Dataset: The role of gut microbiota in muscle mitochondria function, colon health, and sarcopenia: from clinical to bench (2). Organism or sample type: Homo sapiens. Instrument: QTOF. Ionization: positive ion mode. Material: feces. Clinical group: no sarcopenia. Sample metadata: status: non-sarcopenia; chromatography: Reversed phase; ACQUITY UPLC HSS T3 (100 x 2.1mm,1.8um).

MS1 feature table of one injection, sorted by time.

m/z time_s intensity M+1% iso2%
485.2 107 6.2e2 - -
223.1 107 5.0e2 - -
213.1 107 3.8e2 - -
275.2 107 3.6e2 - -
298.1 107 2.9e2 - -
246.1 108 6.2e2 - -
141.0 108 6.2e2 - -
248.1 108 6.1e2 - -
88.1 108 4.1e2 - -
228.1 108 3.9e2 - -
302.0 108 3.7e2 - -
240.1 108 2.6e2 - -
91.1 108 1.3e3 - -
93.1 108 1.3e3 - -
204.0 108 1.2e3 - -
339.0 108 9.7e2 - -
267.1 108 8.5e2 - -
369.1 108 6.1e2 - -
119.1 108 4.6e2 - -
290.2 108 4.5e2 - -
268.1 108 4.3e2 - -
286.0 108 4.3e2 - -
300.1 108 2.9e2 - -
390.7 109 3.5e2 - -
128.1 109 3.4e2 - -
286.1 109 2.6e2 - -
175.0 109 9.0e2 - -
295.1 109 6.0e2 - -
780.3 109 3.9e2 - -
354.2 109 3.9e2 - -
230.1 109 3.3e2 - -
383.2 109 3.1e2 - -
158.1 109 2.5e2 - -
309.2 110 6.6e2 - -
301.1 110 5.5e2 - -
242.1 110 4.9e2 - -
183.1 110 4.2e2 - -
272.1 110 4.0e2 - -
291.1 110 7.7e2 - -
188.1 110 5.2e2 - -
250.1 110 4.0e2 - -
200.0 110 3.6e2 - -
299.2 110 2.8e2 - -
158.1 110 2.6e2 - -
198.1 110 2.3e2 - -
159.1 111 9.1e2 - -
142.1 111 7.1e2 - -
188.1 111 6.5e2 - -
249.1 111 6.1e2 - -
282.1 111 6.0e2 - -
199.1 111 3.6e2 - -
253.2 111 3.5e2 - -
138.0 111 4.3e2 - -
197.1 111 3.7e2 - -
71.0 112 9.7e2 - -
210.1 112 8.8e2 - -
250.1 112 5.7e2 - -
263.1 112 4.6e2 - -
306.1 112 3.7e2 - -
283.1 112 3.3e2 - -
316.2 112 3.2e2 - -
132.1 112 1.4e3 - -
227.1 112 1.1e3 - -
127.0 112 9.8e2 - -
139.1 112 6.5e2 - -
278.2 112 5.2e2 - -
318.2 112 3.4e2 - -
357.2 112 3.2e2 - -
74.1 112 3.0e2 - -
172.1 112 2.7e2 - -
243.1 113 1.3e3 - -
69.0 113 6.0e2 - -
231.1 113 5.4e2 - -
346.2 113 4.4e2 - -
259.1 113 3.7e2 - -
235.1 113 3.7e2 - -
95.0 113 3.0e2 - -
297.1 113 3.0e2 - -
261.1 113 1.0e3 - -
256.1 113 7.1e2 - -
127.1 113 6.0e2 - -
181.1 113 5.9e2 - -
125.0 113 5.5e2 - -
190.1 113 4.8e2 - -
304.2 113 4.7e2 - -
247.1 113 4.6e2 - -
387.1 113 4.6e2 - -
169.1 113 4.0e2 - -
339.2 113 3.5e2 - -
129.0 113 3.1e2 - -
283.1 113 3.1e2 - -
326.2 113 3.1e2 - -
270.1 113 2.8e2 - -
111.0 114 8.4e2 - -
217.0 114 3.4e2 - -
87.0 114 3.2e2 - -
236.1 114 2.7e2 - -
343.2 114 2.5e2 - -
83.0 114 1.1e3 - -
328.1 114 5.7e2 - -
183.1 114 5.3e2 - -
238.1 114 4.3e2 - -
284.2 114 4.1e2 - -
390.2 114 3.6e2 - -
78.0 114 3.5e2 - -
281.1 115 1.7e3 24 -
260.1 115 1.6e3 - -
84.1 115 1.1e3 - -
266.1 115 8.3e2 - -
240.1 115 5.4e2 - -
359.2 115 5.3e2 - -
257.1 115 4.7e2 - -
293.1 115 4.7e2 - -
296.1 115 4.7e2 - -
61.5 115 3.6e2 - -
299.2 115 2.5e2 - -
71.0 115 7.9e2 - -
168.1 115 7.7e2 - -
126.1 115 6.9e2 - -
337.1 115 4.9e2 - -
258.2 115 4.9e2 - -
154.1 115 4.6e2 - -
308.2 115 4.3e2 - -
81.1 115 4.2e2 - -
252.1 115 4.0e2 - -
238.1 115 3.6e2 - -
199.1 116 8.2e2 - -
173.2 116 6.8e2 - -
290.2 116 6.7e2 - -
280.2 116 4.5e2 - -
258.1 116 4.1e2 - -
171.1 116 8.9e2 - -
180.1 116 8.7e2 - -
210.1 116 6.3e2 - -
247.1 116 5.5e2 - -
317.2 116 5.1e2 - -
136.9 116 4.0e2 - -
272.2 116 3.7e2 - -
82.1 116 3.5e2 - -
263.1 116 3.3e2 - -
211.1 117 1.5e3 - -
200.0 117 1.0e3 - -
237.1 117 8.4e2 - -
144.1 117 8.1e2 - -
226.1 117 5.3e2 - -
308.2 117 3.4e2 - -
134.0 117 3.3e2 - -
321.1 117 2.9e2 - -
255.1 117 9.3e2 - -
237.1 117 7.8e2 - -
390.7 117 6.5e2 - -
94.0 117 3.7e2 - -
140.1 118 1.3e3 - -
282.2 118 1.2e3 - -
198.0 118 8.5e2 - -
274.2 118 4.9e2 - -
113.0 118 4.4e2 - -
161.1 118 4.1e2 - -
143.1 118 1.6e3 - -
126.1 118 1.3e3 - -
255.1 118 1.2e3 - -
157.1 118 6.5e2 - -
169.1 118 5.2e2 - -
128.0 118 3.1e2 - -
146.1 119 1.4e3 - -
260.1 119 5.8e2 - -
240.1 119 4.9e2 - -
269.1 119 2.6e2 - -
184.1 119 7.8e2 - -
185.1 119 4.5e2 - -
300.2 119 3.3e2 - -
196.1 120 1.8e3 22 -
159.1 120 1.3e3 - -
141.0 120 6.1e2 - -
341.2 120 6.1e2 - -
169.1 120 5.5e2 - -
158.1 120 3.7e2 - -
244.1 120 3.4e2 - -
136.1 120 3.4e2 - -
98.1 120 3.2e2 - -
295.2 120 2.9e2 - -
285.1 120 2.6e2 - -
86.1 120 1.8e3 - -
142.1 120 1.5e3 - -
254.1 120 6.4e2 - -
53.0 120 6.3e2 - -
227.1 120 3.6e2 - -
101.1 121 1.1e3 - -
190.0 121 6.9e2 - -
294.1 121 6.0e2 - -
142.1 121 5.7e2 - -
390.2 121 5.1e2 - -
133.0 121 4.9e2 - -
323.2 121 4.6e2 - -
207.1 121 3.3e2 - -
313.2 121 1.3e3 - -
143.0 121 9.1e2 - -
331.1 121 6.2e2 - -
253.2 121 5.4e2 - -
89.1 121 5.4e2 - -
118.1 121 4.4e2 - -
223.1 121 4.1e2 - -
332.2 121 3.9e2 - -
261.1 122 1.5e3 - -
206.1 122 7.0e2 - -
156.1 123 4.4e2 - -
269.2 123 4.2e2 - -
301.1 123 3.9e2 - -
316.1 123 3.4e2 - -
225.2 123 1.7e3 - -
85.1 123 1.4e3 - -
308.2 123 1.1e3 - -
119.1 123 8.6e2 - -
258.1 123 6.3e2 - -
196.1 124 7.0e2 - -
235.1 124 5.4e2 - -
202.1 124 4.4e2 - -
67.1 124 4.1e2 - -
316.2 124 4.0e2 - -
101.1 124 1.3e3 - -
299.2 124 3.8e2 - -
359.3 124 3.2e2 - -
144.1 125 1.0e3 - -
126.1 125 5.3e2 - -
191.0 125 3.8e2 - -
269.2 125 4.8e2 - -
267.2 125 4.2e2 - -
248.2 125 3.8e2 - -
268.1 126 6.2e2 - -
200.1 126 3.0e2 - -
313.2 126 1.1e3 - -
227.1 126 1.1e3 - -
143.0 126 9.1e2 - -
319.1 126 7.6e2 - -
302.2 126 6.5e2 - -
223.1 126 5.7e2 - -
136.9 126 3.6e2 - -
187.1 127 9.5e2 - -
452.2 127 5.3e2 - -
216.0 127 2.1e2 - -
172.1 127 8.0e2 - -
312.2 127 7.1e2 - -
457.1 127 6.4e2 - -
238.1 127 5.2e2 - -
264.1 127 3.6e2 - -
273.0 127 2.6e2 - -
254.1 128 6.4e2 - -
273.1 128 4.5e2 - -
226.1 128 4.5e2 - -
140.1 128 4.1e2 - -
165.1 128 3.6e2 - -
225.1 128 6.4e2 - -
259.1 128 4.7e2 - -
265.1 128 3.1e2 - -
181.1 128 3.1e2 - -
334.2 129 6.7e2 - -
311.1 129 5.4e2 - -
127.0 129 4.8e2 - -
81.1 129 4.0e2 - -
375.2 129 3.6e2 - -
271.1 129 3.5e2 - -
217.2 129 3.0e2 - -
256.1 129 1.1e3 - -
323.2 129 9.6e2 - -
253.2 130 1.0e3 - -
170.1 130 4.9e2 - -
332.2 130 4.5e2 - -
184.1 130 3.3e2 - -
72.1 130 1.1e3 - -
238.1 130 9.0e2 - -
147.1 130 8.6e2 - -
202.1 130 5.8e2 - -
142.1 130 5.1e2 - -
309.2 130 4.7e2 - -
156.1 130 3.9e2 - -
270.1 130 2.6e2 - -
260.0 131 5.5e2 - -
173.2 131 5.4e2 - -
387.2 131 3.3e2 - -
277.1 131 2.7e2 - -
141.0 132 6.0e2 - -
137.0 132 3.9e2 - -
160.1 132 3.9e2 - -
219.1 132 2.6e2 - -
83.0 132 1.0e3 - -
244.1 132 9.7e2 - -
141.1 132 6.9e2 - -
68.0 132 5.9e2 - -
155.1 132 4.8e2 - -
127.1 132 3.4e2 - -
260.1 132 3.2e2 - -
293.2 133 1.6e3 - -
178.1 133 1.4e3 - -
218.1 133 5.9e2 - -
137.1 133 5.4e2 - -
81.1 133 4.5e2 - -
255.1 133 4.3e2 - -
125.0 133 4.0e2 - -
274.2 133 3.4e2 - -
158.0 133 3.0e2 - -
243.1 133 3.7e2 - -
57.0 133 3.7e2 - -
126.0 133 3.6e2 - -
109.0 133 3.3e2 - -
304.2 133 3.2e2 - -
194.0 133 3.0e2 - -
308.2 134 7.5e2 - -
143.0 134 7.0e2 - -
111.0 134 5.8e2 - -
302.2 134 4.4e2 - -
343.2 134 6.5e2 - -
288.2 134 5.7e2 - -
326.2 134 2.8e2 - -
210.1 134 2.5e2 - -
374.2 135 1.7e3 21 -
245.1 135 1.5e3 - -
116.1 135 1.2e3 - -
237.1 135 9.0e2 - -
292.1 135 4.9e2 - -
356.2 135 3.9e2 - -
385.1 135 3.4e2 - -
267.1 135 3.4e2 - -
194.0 135 3.1e2 - -
170.1 135 8.2e2 - -
207.1 135 8.1e2 - -
251.1 135 6.5e2 - -
190.0 135 6.1e2 - -
281.1 135 5.7e2 - -
267.1 135 5.7e2 - -
299.1 135 5.0e2 - -
295.2 135 4.7e2 - -
230.0 136 1.6e3 - -
245.1 136 1.1e3 - -
71.0 136 9.1e2 - -
222.1 136 7.5e2 - -
126.1 136 7.1e2 - -
282.1 136 5.3e2 - -
176.1 136 3.0e2 - -
209.1 136 7.9e2 - -
191.0 136 4.9e2 - -
297.2 136 3.8e2 - -
321.1 136 3.2e2 - -
293.2 137 1.0e3 - -
246.0 137 8.2e2 - -
145.1 137 4.8e2 - -
270.1 137 4.1e2 - -
259.2 137 6.5e2 - -
309.1 137 4.1e2 - -
318.1 137 3.8e2 - -
293.2 138 1.0e3 - -
160.1 138 9.1e2 - -
114.1 138 6.4e2 - -
264.2 138 5.9e2 - -
257.1 138 2.6e2 - -
116.1 138 1.3e3 - -
170.1 138 1.2e3 - -
253.1 138 1.2e3 - -
200.1 138 1.1e3 - -
373.2 138 1.1e3 - -
182.1 138 6.9e2 - -
230.1 138 6.3e2 - -
270.2 138 5.3e2 - -
286.2 138 4.5e2 - -
314.2 138 4.2e2 - -
278.1 138 3.8e2 - -
110.1 138 3.6e2 - -
245.1 138 3.5e2 - -
228.1 138 2.8e2 - -
192.1 139 1.3e3 - -
105.1 139 1.0e3 - -
216.1 139 7.0e2 - -
224.0 139 5.5e2 - -
122.1 139 5.2e2 - -
395.2 139 4.8e2 - -
127.1 139 3.9e2 - -
214.1 139 6.7e2 - -
193.1 139 5.7e2 - -
412.2 139 5.4e2 - -
132.0 139 3.6e2 - -
270.1 139 3.5e2 - -
291.1 139 3.1e2 - -
165.1 139 3.0e2 - -
255.1 140 9.3e2 - -
385.1 140 5.1e2 - -
399.2 140 4.2e2 - -
125.0 140 3.8e2 - -
226.1 140 3.7e2 - -
133.0 140 3.1e2 - -
378.1 140 8.4e2 - -
199.1 140 4.4e2 - -
263.1 140 3.6e2 - -
186.1 140 3.4e2 - -
255.1 141 1.2e3 - -
116.1 141 1.2e3 - -
174.1 141 1.1e3 - -
132.1 141 5.6e2 - -
303.1 141 5.4e2 - -
266.1 141 4.8e2 - -
127.1 141 3.5e2 - -
452.2 141 3.4e2 - -
